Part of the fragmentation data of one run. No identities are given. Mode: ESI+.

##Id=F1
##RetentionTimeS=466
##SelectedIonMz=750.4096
Ion m/z	int
124.0143	0.022
124.0588	0.044
197.0583	0.014
513.2489	0.016
625.3892	0.014
693.3524	0.020
694.3610	0.011
695.3546	0.016
709.3826	1.000
710.3864	0.470
711.3815	0.571
712.3846	0.182
713.3796	0.033
750.3990	0.016
//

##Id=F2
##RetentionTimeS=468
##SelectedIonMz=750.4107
Ion m/z	int
124.0601	0.056
437.1852	0.013
693.3583	0.039
695.3519	0.014
709.3821	1.000
710.3120	0.017
710.3864	0.467
711.3813	0.560
712.3871	0.177
713.3879	0.043
750.4094	0.020
//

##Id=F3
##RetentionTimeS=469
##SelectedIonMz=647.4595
Ion m/z	int
123.0150	0.018
133.0741	0.015
147.0911	0.063
161.1099	0.020
235.0360	0.040
291.1017	0.103
292.1076	0.023
347.1687	0.151
348.1707	0.029
385.2225	0.026
386.2373	0.015
403.2371	0.015
441.2851	0.188
442.2870	0.051
474.3065	0.022
479.2703	0.024
535.3361	0.014
585.5222	0.018
585.5567	0.016
591.3923	0.028
592.3962	0.019
608.4186	0.039
645.5710	0.022
647.4585	1.000
//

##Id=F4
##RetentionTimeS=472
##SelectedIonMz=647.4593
Ion m/z	int
147.0937	0.055
148.0953	0.014
161.1083	0.011
189.1432	0.031
235.0320	0.016
291.1011	0.075
292.1018	0.023
329.1517	0.013
347.1672	0.151
348.1705	0.075
385.2194	0.039
403.2265	0.040
441.2849	0.157
442.2882	0.047
443.2928	0.011
474.3076	0.015
535.3297	0.020
585.5317	0.014
591.3950	0.039
592.3989	0.018
608.4227	0.106
609.4226	0.048
645.3174	0.013
645.4457	0.011
645.5093	0.019
645.5493	0.024
647.4587	1.000
//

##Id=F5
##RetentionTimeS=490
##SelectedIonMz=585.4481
Ion m/z	int
95.0543	0.057
282.2653	0.060
311.2852	0.072
529.3651	0.062
558.0128	0.089
583.2790	0.140
585.4487	1.000
//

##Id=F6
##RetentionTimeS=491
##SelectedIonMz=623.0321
Ion m/z	int
125.9643	0.054
287.9373	0.050
289.9290	0.067
290.9149	0.069
291.9264	0.047
329.9462	0.043
331.9419	0.118
351.9506	0.089
352.9327	0.056
353.9491	0.042
373.9543	0.041
393.9624	0.212
395.9633	0.047
413.9696	0.169
415.9662	0.123
455.9819	0.208
457.9783	0.070
475.9909	0.207
477.9854	0.423
478.9819	0.056
540.0045	1.000
541.0063	0.114
558.0164	0.356
559.0203	0.051
623.0317	0.909
//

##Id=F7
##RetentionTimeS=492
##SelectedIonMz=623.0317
Ion m/z	int
125.9635	0.049
269.9219	0.046
289.9322	0.064
329.9479	0.047
331.9452	0.110
351.9516	0.076
353.9468	0.077
393.9645	0.222
395.9580	0.044
413.9683	0.128
415.9646	0.145
455.9822	0.234
457.9783	0.049
475.9886	0.205
477.9855	0.396
540.0043	1.000
541.0080	0.097
558.0143	0.337
623.0321	0.841
//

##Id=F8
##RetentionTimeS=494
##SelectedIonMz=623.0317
Ion m/z	int
287.9323	0.038
289.9309	0.072
290.9132	0.038
291.9255	0.061
311.9365	0.046
329.9482	0.050
331.9428	0.130
333.9378	0.041
351.9489	0.082
352.9329	0.040
353.9476	0.043
373.9570	0.058
393.9624	0.251
395.9602	0.051
411.9732	0.042
413.9679	0.136
415.9654	0.141
455.9831	0.222
457.9807	0.051
475.9906	0.211
477.9850	0.345
478.9819	0.037
540.0042	1.000
541.0066	0.098
558.0142	0.276
559.0137	0.039
623.0312	0.857
//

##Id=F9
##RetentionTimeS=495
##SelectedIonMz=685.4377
Ion m/z	int
685.4371	1.000
//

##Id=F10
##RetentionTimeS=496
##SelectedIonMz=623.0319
Ion m/z	int
125.9643	0.060
245.9218	0.042
248.9631	0.036
269.9230	0.060
287.9339	0.038
289.9312	0.066
290.9148	0.044
291.9265	0.055
329.9489	0.049
331.9419	0.138
333.9375	0.048
351.9487	0.099
352.9333	0.040
353.9445	0.046
373.9550	0.065
393.9622	0.225
395.9590	0.039
413.9680	0.151
415.9674	0.124
455.9808	0.180
457.9814	0.071
475.9902	0.238
477.9848	0.400
540.0032	1.000
541.0045	0.075
558.0148	0.327
623.0297	0.827
//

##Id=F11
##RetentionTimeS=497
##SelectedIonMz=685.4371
Ion m/z	int
685.4370	1.000
//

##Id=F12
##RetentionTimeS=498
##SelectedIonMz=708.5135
Ion m/z	int
97.0690	0.012
363.1615	0.015
383.1359	0.015
439.1987	0.166
440.2035	0.054
495.2629	0.896
496.2659	0.298
497.2675	0.067
498.2769	0.016
537.4828	0.012
551.3263	1.000
552.3299	0.362
553.3375	0.080
607.2391	0.011
607.3908	0.876
608.3951	0.373
609.3970	0.089
610.4028	0.014
663.3787	0.012
663.4539	0.640
664.4568	0.329
665.4595	0.082
666.4589	0.019
687.4774	0.023
705.3737	0.011
705.4770	0.014
705.5258	0.014
//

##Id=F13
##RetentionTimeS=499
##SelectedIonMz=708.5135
Ion m/z	int
383.1318	0.040
439.1961	0.190
440.2020	0.059
441.1952	0.017
495.2621	1.000
496.2643	0.301
497.2647	0.025
498.2717	0.018
551.3259	0.944
552.3296	0.355
553.3318	0.067
607.3906	0.868
608.2585	0.011
608.3935	0.407
609.3984	0.083
663.4560	0.592
664.4567	0.355
665.4613	0.096
691.4141	0.014
708.5099	0.012
//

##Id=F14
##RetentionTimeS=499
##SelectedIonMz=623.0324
Ion m/z	int
269.9206	0.045
274.9189	0.039
287.9339	0.054
289.9298	0.079
290.9166	0.040
291.9257	0.047
311.9362	0.053
329.9462	0.051
331.9426	0.101
351.9515	0.094
353.9440	0.052
393.9644	0.231
395.9609	0.042
413.9691	0.161
415.9691	0.115
455.9825	0.164
457.9792	0.069
475.9902	0.217
477.9841	0.341
540.0034	1.000
541.0057	0.108
558.0148	0.278
559.0181	0.047
623.0317	0.866
//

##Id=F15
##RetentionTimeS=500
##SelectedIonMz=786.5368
Ion m/z	int
103.0249	0.014
105.0397	0.189
106.0527	0.012
122.0683	0.243
123.0687	0.029
124.0099	0.029
124.0591	1.000
125.0590	0.090
383.1325	0.026
439.2003	0.069
440.2004	0.018
495.2626	0.340
496.2624	0.128
497.2637	0.020
551.3260	0.463
552.3300	0.242
553.3289	0.050
607.3896	0.449
608.3936	0.199
609.3970	0.051
663.4547	0.361
664.4564	0.179
665.4606	0.041
784.1251	0.013
//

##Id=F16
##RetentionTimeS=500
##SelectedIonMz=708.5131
Ion m/z	int
311.2903	0.013
363.1598	0.011
383.1312	0.024
439.2013	0.217
440.2061	0.056
441.2043	0.015
495.2623	1.000
496.2641	0.373
497.2703	0.083
498.2679	0.011
537.4861	0.015
551.3282	0.980
552.3301	0.417
553.3317	0.067
554.3358	0.011
607.3915	0.827
608.3952	0.339
609.3992	0.087
610.3996	0.013
647.4266	0.015
663.4553	0.561
664.4576	0.240
665.4581	0.070
//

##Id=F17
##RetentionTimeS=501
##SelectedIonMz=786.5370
Ion m/z	int
105.0399	0.211
106.0434	0.024
122.0683	0.170
123.0642	0.018
124.0115	0.036
124.0590	1.000
125.0618	0.079
130.1327	0.012
439.1963	0.079
440.1982	0.025
495.2646	0.286
496.2669	0.112
497.2675	0.016
551.3259	0.574
552.3334	0.182
553.3336	0.036
607.3886	0.437
608.3966	0.250
609.3992	0.041
663.4542	0.312
664.4579	0.159
665.4624	0.043
666.4697	0.018
//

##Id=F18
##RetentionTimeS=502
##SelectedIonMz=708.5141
Ion m/z	int
363.1649	0.013
383.1320	0.045
439.1979	0.196
440.2047	0.045
495.2636	0.997
496.2656	0.286
497.2682	0.054
498.2695	0.014
551.3273	1.000
552.3307	0.397
553.3334	0.050
554.3343	0.011
607.3907	0.864
608.3943	0.355
609.3973	0.059
610.3967	0.021
647.4296	0.019
663.4551	0.526
664.4575	0.280
665.4595	0.074
//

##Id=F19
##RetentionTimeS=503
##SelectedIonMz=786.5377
Ion m/z	int
105.0396	0.204
106.0401	0.014
122.0687	0.147
123.0690	0.032
124.0115	0.031
124.0591	1.000
125.0620	0.104
126.0619	0.011
383.1352	0.011
439.1993	0.061
440.2025	0.026
495.2634	0.430
496.2666	0.136
497.2691	0.025
551.3272	0.587
552.3306	0.239
553.3324	0.072
607.3334	0.012
607.3914	0.507
608.3940	0.258
609.3918	0.057
663.4536	0.306
664.4559	0.179
665.4614	0.053
//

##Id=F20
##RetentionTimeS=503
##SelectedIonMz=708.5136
Ion m/z	int
363.1593	0.019
383.1364	0.020
439.1967	0.220
440.1996	0.060
495.2621	1.000
496.2645	0.318
497.2668	0.052
551.3268	0.827
552.3290	0.304
553.3336	0.069
607.3911	0.760
608.3926	0.323
609.3977	0.059
647.4243	0.020
663.4548	0.513
664.4547	0.223
665.4591	0.046
708.5153	0.011
//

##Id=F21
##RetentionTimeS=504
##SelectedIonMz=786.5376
Ion m/z	int
105.0390	0.109
122.0674	0.114
123.0686	0.015
124.0121	0.057
124.0590	1.000
125.0429	0.018
125.0619	0.087
439.1978	0.056
440.2023	0.022
495.2624	0.399
496.2654	0.159
497.2757	0.014
551.3264	0.574
552.3302	0.178
553.3311	0.060
607.3904	0.489
608.3948	0.180
609.3975	0.048
610.3945	0.015
663.4527	0.314
664.4551	0.196
665.4589	0.048
666.4685	0.015
//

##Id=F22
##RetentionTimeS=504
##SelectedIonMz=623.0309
Ion m/z	int
287.9366	0.040
289.9297	0.038
291.9233	0.039
292.9095	0.053
309.9351	0.039
329.9425	0.037
331.9455	0.121
351.9513	0.071
353.9440	0.045
373.9572	0.041
393.9635	0.258
395.9536	0.045
413.9690	0.161
415.9675	0.147
455.9827	0.207
457.9794	0.056
475.9902	0.206
477.9859	0.368
478.9850	0.039
540.0034	1.000
541.0081	0.087
558.0130	0.295
559.0149	0.045
623.0322	0.813
//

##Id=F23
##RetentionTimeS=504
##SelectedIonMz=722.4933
Ion m/z	int
439.1964	0.035
495.2627	0.172
496.2649	0.056
497.2661	0.012
551.3269	0.170
552.3301	0.065
553.3311	0.012
607.3893	0.135
608.3935	0.057
609.3953	0.013
663.4550	0.070
664.4582	0.030
685.4366	1.000
686.4409	0.331
687.4433	0.028
//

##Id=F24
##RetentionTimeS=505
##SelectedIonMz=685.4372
Ion m/z	int
685.4370	1.000
//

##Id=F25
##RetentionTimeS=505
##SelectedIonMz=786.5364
Ion m/z	int
105.0400	0.075
106.0436	0.013
122.0682	0.076
123.0659	0.024
124.0111	0.021
124.0590	1.000
125.0612	0.097
439.1971	0.063
440.2052	0.015
495.2626	0.398
496.2635	0.123
497.2738	0.020
551.3259	0.461
552.3294	0.157
553.3267	0.035
607.3903	0.422
608.3926	0.223
609.3985	0.037
663.4527	0.275
664.4578	0.164
665.4598	0.022
//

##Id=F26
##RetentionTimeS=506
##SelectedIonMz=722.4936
Ion m/z	int
439.1978	0.037
495.2618	0.173
496.2657	0.055
551.3259	0.156
552.3290	0.053
553.3353	0.012
607.3897	0.118
608.3942	0.052
609.3972	0.016
663.4552	0.068
664.4578	0.026
685.4370	1.000
686.4399	0.347
687.4447	0.027
703.4495	0.012
//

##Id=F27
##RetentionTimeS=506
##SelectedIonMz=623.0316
Ion m/z	int
289.9296	0.082
290.9128	0.059
331.9451	0.096
333.9381	0.040
349.9534	0.042
351.9518	0.109
353.9494	0.039
373.9525	0.044
393.9636	0.201
395.9556	0.049
413.9712	0.166
415.9638	0.159
416.9513	0.040
455.9811	0.197
457.9744	0.074
475.9880	0.230
477.9839	0.361
478.9861	0.046
540.0030	1.000
541.0018	0.084
558.0156	0.354
623.0305	0.860
//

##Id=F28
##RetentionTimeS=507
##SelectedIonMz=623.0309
Ion m/z	int
125.9630	0.047
274.9180	0.033
287.9344	0.067
289.9301	0.079
290.9147	0.055
291.9266	0.047
331.9431	0.119
333.9405	0.035
351.9491	0.070
352.9337	0.037
353.9427	0.042
391.9662	0.052
393.9627	0.246
395.9586	0.043
413.9710	0.154
414.9575	0.036
415.9644	0.124
455.9813	0.136
457.9760	0.064
475.9883	0.228
477.9845	0.352
478.9909	0.050
540.0026	1.000
541.0086	0.074
558.0142	0.336
559.0148	0.042
602.0218	0.037
623.0311	0.873
//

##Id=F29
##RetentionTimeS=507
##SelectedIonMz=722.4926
Ion m/z	int
439.1971	0.030
495.2628	0.137
496.2626	0.036
551.3256	0.118
552.3295	0.037
607.3896	0.090
608.3962	0.035
663.4527	0.062
664.4567	0.025
685.4365	1.000
686.4409	0.337
687.4441	0.026
703.4429	0.011
//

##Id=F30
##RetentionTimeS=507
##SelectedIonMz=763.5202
Ion m/z	int
100.0809	0.047
101.0404	1.000
102.0429	0.066
102.0971	0.180
495.2601	0.149
496.2679	0.035
551.3262	0.249
552.3263	0.042
607.3850	0.192
608.3931	0.047
663.4568	0.077
664.3212	0.040
665.3240	0.037
//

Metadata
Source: Staphylococcus sp.
Acquired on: impact HD
Extract: SPE HLB, 100% MeOH elution
Medium: TSB
Setting: human skin isolate
Material: culture extract of skin isolate
Dataset: Human Skin Microbiome Isolates
Keywords: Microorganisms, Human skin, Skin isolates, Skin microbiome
